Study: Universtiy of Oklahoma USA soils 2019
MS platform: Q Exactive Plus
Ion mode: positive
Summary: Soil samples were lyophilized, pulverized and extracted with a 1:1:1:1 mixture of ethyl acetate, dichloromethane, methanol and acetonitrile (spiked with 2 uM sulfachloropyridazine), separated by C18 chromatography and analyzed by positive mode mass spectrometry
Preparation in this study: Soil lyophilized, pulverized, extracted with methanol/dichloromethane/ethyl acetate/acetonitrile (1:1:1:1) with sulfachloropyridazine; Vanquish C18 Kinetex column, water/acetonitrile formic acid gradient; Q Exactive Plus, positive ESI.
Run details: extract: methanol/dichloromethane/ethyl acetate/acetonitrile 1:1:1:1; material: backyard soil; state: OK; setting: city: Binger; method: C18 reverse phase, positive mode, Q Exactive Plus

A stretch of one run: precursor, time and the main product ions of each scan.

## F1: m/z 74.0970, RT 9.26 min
56.0502:0.16 57.0342:0.02 57.0706:0.02 74.0970:1.00

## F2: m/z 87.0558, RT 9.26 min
58.0657:0.01 59.0610:0.11 60.0450:0.02 70.0657:1.00 87.0557:0.21

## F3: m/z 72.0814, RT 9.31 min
53.0393:0.01 54.0345:0.01 55.0186:0.03 55.0549:0.43 56.0502:0.02 57.0580:0.12 72.0813:1.00

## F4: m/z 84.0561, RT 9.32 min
56.0502:0.58 57.0535:1.00 84.0562:0.50

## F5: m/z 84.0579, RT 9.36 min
56.0502:0.58 57.0474:0.13 57.0535:1.00 84.0562:0.55

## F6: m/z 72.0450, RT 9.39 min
53.0393:0.04 54.0345:0.03 55.0185:0.07 55.0549:1.00 56.0502:0.07 57.0580:0.30 72.0449:0.50

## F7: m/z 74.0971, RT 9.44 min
56.0502:0.28 57.0342:0.02 57.0706:0.02 74.0970:1.00

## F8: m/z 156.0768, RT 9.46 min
58.0657:0.15 69.0453:0.29 72.0813:0.09 98.0479:0.14 98.0968:0.09 110.0714:1.00 112.0868:0.04 114.0664:0.05 139.0739:0.09 156.0807:0.51

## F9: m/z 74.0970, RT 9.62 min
56.0502:0.39 57.0342:0.03 57.0705:0.02 69.4821:0.03 74.0969:1.00

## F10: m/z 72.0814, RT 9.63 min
53.0394:0.02 54.0344:0.01 55.0186:0.03 55.0549:0.30 56.0502:0.02 57.0580:0.11 69.4704:0.01 69.4747:0.01 72.0813:1.00

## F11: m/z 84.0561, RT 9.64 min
56.0502:0.52 57.0535:1.00 67.0295:0.03 67.0549:0.02 84.0562:0.54

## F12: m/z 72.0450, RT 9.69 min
53.0393:0.04 54.0346:0.06 55.0186:0.09 55.0549:1.00 56.0502:0.06 57.0580:0.42 70.0657:0.03 70.0944:0.03 72.0449:0.54

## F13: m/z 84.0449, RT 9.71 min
56.0502:0.53 57.0535:1.00 67.0296:0.02 67.0547:0.02 84.0448:0.64

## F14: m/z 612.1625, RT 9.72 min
73.0473:0.24 91.0577:0.39 223.0629:0.41 225.0426:0.91 227.0219:0.19 283.0293:0.20 285.0094:0.27 297.0817:0.28 299.0612:1.00 355.0690:0.64

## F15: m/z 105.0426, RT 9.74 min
55.0186:0.25 64.0188:1.00 68.9540:0.06 105.0449:0.68

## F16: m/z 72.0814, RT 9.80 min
53.0393:0.01 54.0345:0.01 55.0185:0.02 55.0549:0.30 56.0501:0.02 57.0580:0.11 70.0656:0.01 72.0813:1.00

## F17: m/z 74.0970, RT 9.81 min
56.0502:0.55 57.0342:0.04 57.0706:0.03 69.8980:0.02 74.0969:1.00

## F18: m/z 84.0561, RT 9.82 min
56.0502:0.52 57.0535:1.00 67.0298:0.02 67.0549:0.02 69.0578:0.01 84.0562:0.53

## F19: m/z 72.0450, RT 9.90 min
53.0394:0.04 54.0346:0.05 55.0185:0.09 55.0549:1.00 56.0502:0.06 57.0580:0.36 70.0655:0.04 72.0449:0.43

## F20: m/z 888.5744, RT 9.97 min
405.1692:0.29 448.1874:0.24 477.2277:1.00 521.2175:0.25 537.2499:0.21 549.2485:0.15 581.2382:0.24 609.2699:0.09 610.2764:0.31 888.5728:0.82

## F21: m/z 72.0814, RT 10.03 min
53.0393:0.01 54.0346:0.01 55.0186:0.03 55.0549:0.28 56.0502:0.02 57.0580:0.11 70.0657:0.01 72.0813:1.00

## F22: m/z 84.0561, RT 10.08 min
56.0502:0.53 57.0535:1.00 67.0297:0.03 67.0547:0.03 84.0562:0.55

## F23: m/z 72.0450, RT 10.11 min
53.0393:0.04 54.0346:0.03 55.0185:0.09 55.0549:1.00 56.0502:0.07 57.0580:0.38 70.0657:0.04 72.0449:0.41

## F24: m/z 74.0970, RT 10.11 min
56.0502:0.66 57.0341:0.05 57.0705:0.02 74.0969:1.00

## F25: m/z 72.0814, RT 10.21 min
53.0393:0.01 54.0345:0.01 55.0185:0.04 55.0549:0.28 56.0502:0.02 57.0580:0.11 70.0657:0.01 72.0813:1.00

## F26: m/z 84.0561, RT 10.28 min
56.0501:0.58 57.0535:1.00 67.0296:0.07 67.0548:0.04 84.0562:0.81

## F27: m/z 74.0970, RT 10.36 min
56.0502:0.65 57.0342:0.05 57.0535:0.01 57.0705:0.02 74.0969:1.00

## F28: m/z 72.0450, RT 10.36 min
53.0393:0.04 54.0345:0.02 55.0186:0.14 55.0549:1.00 56.0502:0.07 57.0580:0.37 70.0658:0.03 72.0449:0.38

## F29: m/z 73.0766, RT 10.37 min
56.0502:0.61 58.0613:0.01 73.0765:1.00

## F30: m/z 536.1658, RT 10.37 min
73.0474:0.18 91.0577:0.35 114.0733:0.11 149.0448:0.17 167.0553:0.36 266.9979:0.12 283.0296:0.16 299.0610:1.00 344.9752:0.16 415.0359:0.18
